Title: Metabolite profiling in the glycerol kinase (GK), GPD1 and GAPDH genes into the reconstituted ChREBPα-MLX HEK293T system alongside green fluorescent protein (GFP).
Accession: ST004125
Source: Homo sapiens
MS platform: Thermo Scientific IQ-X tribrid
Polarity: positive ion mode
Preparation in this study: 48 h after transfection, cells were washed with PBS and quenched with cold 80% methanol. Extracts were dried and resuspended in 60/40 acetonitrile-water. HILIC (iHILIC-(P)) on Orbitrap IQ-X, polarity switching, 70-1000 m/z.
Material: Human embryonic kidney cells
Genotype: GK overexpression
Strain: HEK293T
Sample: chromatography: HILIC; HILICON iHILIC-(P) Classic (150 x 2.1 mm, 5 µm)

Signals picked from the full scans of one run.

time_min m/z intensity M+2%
9.05 171.113 1.0e6 -
9.05 90.055 1.0e6 -
9.16 90.055 7.5e5 -
9.26 105.110 1.3e6 -
9.34 176.038 1.7e6 5
9.37 104.107 8.0e7 -
9.37 105.110 5.1e6 -
9.37 274.015 1.1e6 5
9.37 243.074 9.2e5 -
9.37 405.010 8.3e5 -
9.37 422.037 7.6e5 -
9.39 277.103 8.1e5 -
9.39 337.172 7.2e5 -
9.47 104.107 2.5e7 -
9.47 508.004 1.4e7 3
9.47 529.973 9.6e6 16
9.47 571.000 2.4e6 16
9.47 123.040 7.5e5 14
9.54 136.062 2.1e6 -
9.57 305.099 5.8e6 2
9.57 148.061 3.8e6 1
9.57 343.055 1.3e6 6
9.59 132.077 6.5e6 -
9.59 258.111 1.4e6 -
9.59 130.050 9.5e5 -
9.59 238.038 8.0e5 4
9.78 277.104 8.2e5 -
9.83 122.071 1.4e6 -
9.86 265.112 8.6e6 4
9.86 263.088 2.2e6 3
9.86 245.077 1.0e6 -
9.88 242.642 1.2e7 -
9.88 613.161 6.4e6 10
9.88 249.072 1.6e6 -
9.88 484.278 1.1e6 5
9.88 706.085 7.5e5 -
9.88 617.950 7.3e5 -
9.98 256.031 1.7e6 14
10.01 171.113 8.6e5 -
10.04 104.071 1.1e6 -
10.17 484.977 2.4e6 3
10.17 502.003 1.2e6 4
10.17 506.946 1.2e6 14
10.17 444.032 9.5e5 3
10.25 104.107 4.8e6 -
10.30 260.197 2.6e6 1
10.35 123.055 9.2e5 -
10.43 228.100 1.5e7 -
10.51 250.038 7.5e6 4
10.51 483.993 1.7e6 3
10.51 505.962 6.9e5 14
10.69 175.144 1.5e6 -
10.77 132.077 6.9e6 -
10.82 206.152 6.1e6 -
10.96 523.999 1.6e6 4
10.98 114.066 2.3e6 -
10.98 116.071 1.5e6 -
11.06 203.151 1.1e7 2
11.38 189.160 1.0e7 -
11.38 298.188 1.4e6 1
11.49 132.077 7.6e6 1
11.51 133.097 4.0e6 -
11.54 116.071 4.3e6 -
11.54 115.087 8.2e5 -
11.62 369.250 4.8e6 2
11.62 185.129 1.4e6 -
11.64 322.077 1.3e7 2
11.64 228.100 7.0e6 1
11.64 360.033 6.1e6 6
11.64 344.060 1.9e6 3
11.64 304.067 1.3e6 4
11.64 104.071 8.0e5 -
11.67 357.251 1.5e6 2
11.91 189.135 7.8e5 -
11.96 243.158 2.1e6 -
11.96 161.129 1.4e6 -
12.15 132.077 3.5e6 -
12.37 257.933 1.1e6 -
12.39 84.081 6.8e5 -
12.42 246.182 3.1e6 1
12.53 84.081 2.9e6 -
12.58 147.113 2.0e7 -
12.58 228.100 6.3e6 1
12.58 212.096 2.9e6 4
12.58 102.091 8.6e5 -
12.58 128.071 7.3e5 7
12.60 130.086 7.1e6 -
12.60 84.081 3.6e6 -
12.76 84.081 8.6e5 -
12.84 132.077 1.4e6 -
12.98 130.098 1.5e6 -
13.03 175.119 1.3e7 -
13.08 114.066 1.8e6 -
13.08 116.071 1.2e6 -
13.08 118.086 1.1e6 -
13.27 189.135 6.8e5 -
14.04 98.072 8.0e5 -
14.25 98.071 7.5e5 -
14.56 98.071 7.8e5 -
14.67 132.077 6.4e6 -
14.67 114.066 1.9e6 -
14.67 118.086 1.1e6 -
14.67 116.071 9.1e5 -
14.69 74.097 7.4e5 -
14.80 128.954 2.5e7 -
14.88 234.918 1.7e7 1
14.88 274.911 1.4e7 1
14.88 340.883 7.4e6 -
14.88 380.876 4.6e6 -
14.88 318.901 2.4e6 -
14.88 296.919 1.2e6 2
14.90 208.939 2.5e6 1
14.90 486.840 2.1e6 3
14.90 636.794 8.3e5 4
14.93 314.904 9.8e5 -
14.93 658.776 7.7e5 4
14.93 592.804 7.1e5 8
14.95 446.847 3.5e6 -
14.95 552.812 2.0e6 3
14.95 424.866 1.2e6 -
14.95 402.884 1.0e6 3
14.97 128.954 3.3e7 1
14.97 168.946 1.5e7 -
15.05 78.956 1.5e6 -
15.05 502.814 9.2e5 7
15.05 568.786 8.7e5 10
15.07 290.885 5.2e6 6
15.07 356.857 2.9e6 6
15.07 396.850 2.1e6 7
15.07 462.821 1.3e6 8
15.07 334.875 9.5e5 7
15.10 250.892 6.6e6 6
15.10 224.913 8.8e5 -
15.12 144.928 1.8e7 8
15.12 184.920 6.6e6 7
15.12 94.930 3.2e6 -
15.12 412.824 1.2e6 14
15.12 478.795 8.7e5 15
15.15 306.859 3.5e6 13
15.15 78.956 3.0e6 -
15.15 372.831 1.8e6 13
15.15 428.797 8.2e5 22
15.15 494.769 7.3e5 24
15.15 350.849 7.2e5 12
15.17 266.866 5.0e6 13
15.17 200.894 5.0e6 14
15.17 322.833 2.1e6 19
15.17 388.805 1.1e6 22
15.20 160.902 1.3e7 16
15.20 282.840 3.6e6 20
15.22 94.930 5.7e6 -
15.22 216.868 2.7e6 20
15.22 338.807 1.1e6 25
15.25 176.876 7.4e6 23
15.25 298.814 2.0e6 26
15.25 96.928 9.9e5 -
15.41 132.077 1.3e6 -
15.60 74.097 8.0e5 -
15.71 74.097 8.6e5 -
15.87 132.077 8.4e5 -
16.00 74.097 9.0e5 -
16.17 74.097 9.0e5 -
16.65 74.097 9.0e5 -
16.92 74.097 8.9e5 -
17.09 74.097 8.5e5 -
17.41 118.086 1.2e6 -
17.52 74.097 8.7e5 -
17.57 74.097 8.5e5 -
17.66 116.071 7.7e5 -
17.68 114.066 1.4e6 -
17.98 228.100 2.8e6 -
17.98 212.096 1.6e6 1
